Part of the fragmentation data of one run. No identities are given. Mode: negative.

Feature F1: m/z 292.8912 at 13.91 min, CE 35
<pre>
	274.880 | 1.000
	221.154 | 0.746
	232.924 | 0.493
	236.105 | 0.465
	220.146 | 0.350
	214.914 | 0.333
	292.891 | 0.179
	193.159 | 0.092
	192.115 | 0.082
	96.960 | 0.043
</pre>

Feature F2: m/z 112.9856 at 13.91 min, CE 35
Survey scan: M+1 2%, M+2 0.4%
<pre>
	68.995 | 1.000
	112.985 | 0.035
</pre>

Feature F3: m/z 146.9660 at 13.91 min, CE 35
<pre>
	61.988 | 1.000
	76.970 | 0.042
	144.996 | 0.024
	59.014 | 0.021
	94.980 | 0.018
	57.975 | 0.017
	85.029 | 0.015
	119.017 | 0.013
	66.009 | 0.012
	87.008 | 0.010
</pre>

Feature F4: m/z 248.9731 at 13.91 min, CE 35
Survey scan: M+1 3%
<pre>
	248.973 | 1.000
	178.983 | 0.046
	61.988 | 0.018
	79.957 | 0.016
	205.159 | 0.013
	206.978 | 0.013
	100.971 | 0.013
	61.930 | 0.011
	70.881 | 0.010
</pre>

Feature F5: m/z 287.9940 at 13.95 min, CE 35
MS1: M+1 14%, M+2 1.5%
<pre>
	59.014 | 1.000
	60.017 | 0.115
	204.973 | 0.080
	228.974 | 0.074
	144.952 | 0.044
	61.988 | 0.044
	203.972 | 0.030
	143.952 | 0.025
	227.974 | 0.024
	105.085 | 0.016
</pre>

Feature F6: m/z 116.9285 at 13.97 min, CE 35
<pre>
	99.925 | 1.000
	116.928 | 0.850
	59.014 | 0.051
	73.029 | 0.035
	75.008 | 0.024
	89.014 | 0.016
</pre>

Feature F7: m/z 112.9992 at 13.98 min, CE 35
<pre>
	68.995 | 1.000
</pre>

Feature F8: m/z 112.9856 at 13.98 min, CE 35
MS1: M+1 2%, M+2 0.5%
<pre>
	68.995 | 1.000
	112.985 | 0.032
</pre>

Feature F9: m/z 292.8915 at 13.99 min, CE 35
<pre>
	274.880 | 1.000
	221.154 | 0.810
	236.105 | 0.528
	232.924 | 0.487
	214.913 | 0.403
	220.146 | 0.381
	292.891 | 0.150
	193.159 | 0.104
	192.115 | 0.090
	136.089 | 0.048
</pre>

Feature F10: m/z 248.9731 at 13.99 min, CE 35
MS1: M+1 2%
<pre>
	248.973 | 1.000
	178.983 | 0.043
	61.988 | 0.023
	79.957 | 0.021
	111.008 | 0.017
	192.116 | 0.017
	178.160 | 0.013
	206.980 | 0.012
	79.082 | 0.012
	109.122 | 0.011
</pre>

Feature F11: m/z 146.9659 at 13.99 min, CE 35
<pre>
	61.988 | 1.000
	76.970 | 0.046
	144.996 | 0.028
	57.975 | 0.025
	59.014 | 0.017
	87.008 | 0.015
	94.980 | 0.015
	119.017 | 0.013
	66.009 | 0.011
</pre>

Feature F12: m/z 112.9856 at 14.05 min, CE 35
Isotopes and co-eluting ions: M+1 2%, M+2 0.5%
<pre>
	68.995 | 1.000
	112.985 | 0.034
</pre>

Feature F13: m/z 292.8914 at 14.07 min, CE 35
<pre>
	274.880 | 1.000
	221.154 | 0.777
	236.105 | 0.509
	232.924 | 0.495
	220.146 | 0.365
	214.913 | 0.357
	292.891 | 0.167
	193.159 | 0.094
	192.115 | 0.087
	136.089 | 0.045
</pre>

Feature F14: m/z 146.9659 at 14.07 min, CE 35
<pre>
	61.988 | 1.000
	76.970 | 0.055
	144.996 | 0.031
	85.029 | 0.020
	57.975 | 0.016
	94.980 | 0.016
	59.014 | 0.012
	87.009 | 0.012
	119.017 | 0.010
</pre>

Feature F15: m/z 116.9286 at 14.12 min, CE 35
<pre>
	99.925 | 1.000
	116.928 | 0.856
	59.014 | 0.053
	73.029 | 0.034
	75.008 | 0.021
	89.014 | 0.012
</pre>

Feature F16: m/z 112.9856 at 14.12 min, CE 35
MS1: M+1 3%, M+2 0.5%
<pre>
	68.995 | 1.000
	112.985 | 0.030
</pre>

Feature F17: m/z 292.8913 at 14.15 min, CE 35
<pre>
	274.880 | 1.000
	221.154 | 0.775
	236.105 | 0.467
	232.924 | 0.465
	214.913 | 0.362
	220.146 | 0.357
	292.891 | 0.154
	193.159 | 0.106
	192.115 | 0.068
	136.089 | 0.050
</pre>

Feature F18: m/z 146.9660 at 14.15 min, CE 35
<pre>
	61.988 | 1.000
	76.970 | 0.042
	144.996 | 0.025
	94.980 | 0.020
	85.029 | 0.016
	59.014 | 0.016
	57.975 | 0.013
	87.009 | 0.013
	119.017 | 0.012
	66.009 | 0.011
</pre>

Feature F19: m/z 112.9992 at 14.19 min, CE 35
<pre>
	68.995 | 1.000
</pre>

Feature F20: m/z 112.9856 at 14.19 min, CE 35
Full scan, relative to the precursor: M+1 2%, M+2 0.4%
<pre>
	68.995 | 1.000
	112.985 | 0.034
</pre>

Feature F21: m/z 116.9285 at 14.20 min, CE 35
<pre>
	99.925 | 1.000
	116.928 | 0.834
	59.014 | 0.049
	73.029 | 0.035
	75.009 | 0.020
	89.014 | 0.012
</pre>

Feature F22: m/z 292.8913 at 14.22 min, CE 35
<pre>
	274.880 | 1.000
	221.154 | 0.791
	232.924 | 0.543
	236.105 | 0.526
	220.146 | 0.370
	214.913 | 0.337
	292.891 | 0.180
	193.159 | 0.109
	192.115 | 0.077
	136.089 | 0.054
</pre>

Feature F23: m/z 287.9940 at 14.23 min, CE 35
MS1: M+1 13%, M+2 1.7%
<pre>
	59.013 | 1.000
	203.972 | 0.146
	227.972 | 0.097
	143.951 | 0.067
	161.962 | 0.028
	228.980 | 0.017
	287.993 | 0.016
	125.941 | 0.012
</pre>

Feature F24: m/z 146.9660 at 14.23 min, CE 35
<pre>
	61.988 | 1.000
	76.970 | 0.049
	144.996 | 0.023
	94.980 | 0.019
	57.975 | 0.018
	119.016 | 0.015
	85.029 | 0.012
	59.014 | 0.011
	66.009 | 0.011
</pre>

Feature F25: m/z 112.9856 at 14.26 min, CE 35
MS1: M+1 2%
<pre>
	68.995 | 1.000
	112.985 | 0.032
</pre>

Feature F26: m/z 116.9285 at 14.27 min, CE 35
<pre>
	99.925 | 1.000
	116.928 | 0.867
	59.013 | 0.045
	73.029 | 0.032
	75.008 | 0.021
	89.014 | 0.015
</pre>

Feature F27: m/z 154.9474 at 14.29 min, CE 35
<pre>
	59.013 | 1.000
	154.947 | 0.044
	76.970 | 0.017
	94.980 | 0.015
</pre>

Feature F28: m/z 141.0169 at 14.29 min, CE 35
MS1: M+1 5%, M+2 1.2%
<pre>
	59.013 | 1.000
</pre>

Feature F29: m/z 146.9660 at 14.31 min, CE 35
<pre>
	61.988 | 1.000
	76.970 | 0.044
	144.996 | 0.027
	59.014 | 0.019
	85.029 | 0.017
	119.017 | 0.015
	57.975 | 0.014
	94.980 | 0.014
	87.009 | 0.011
</pre>

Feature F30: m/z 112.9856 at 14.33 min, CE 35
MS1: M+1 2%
<pre>
	68.995 | 1.000
	112.985 | 0.032
</pre>

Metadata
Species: Homo sapiens
Mass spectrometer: Thermo Orbitrap Fusion Lumos Tribrid
Preparation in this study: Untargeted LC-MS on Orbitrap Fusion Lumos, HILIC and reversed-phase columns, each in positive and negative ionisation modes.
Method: HILIC negative mode
Material: pre-infusion CD19 CAR-T cells
Clinical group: leukemia
Run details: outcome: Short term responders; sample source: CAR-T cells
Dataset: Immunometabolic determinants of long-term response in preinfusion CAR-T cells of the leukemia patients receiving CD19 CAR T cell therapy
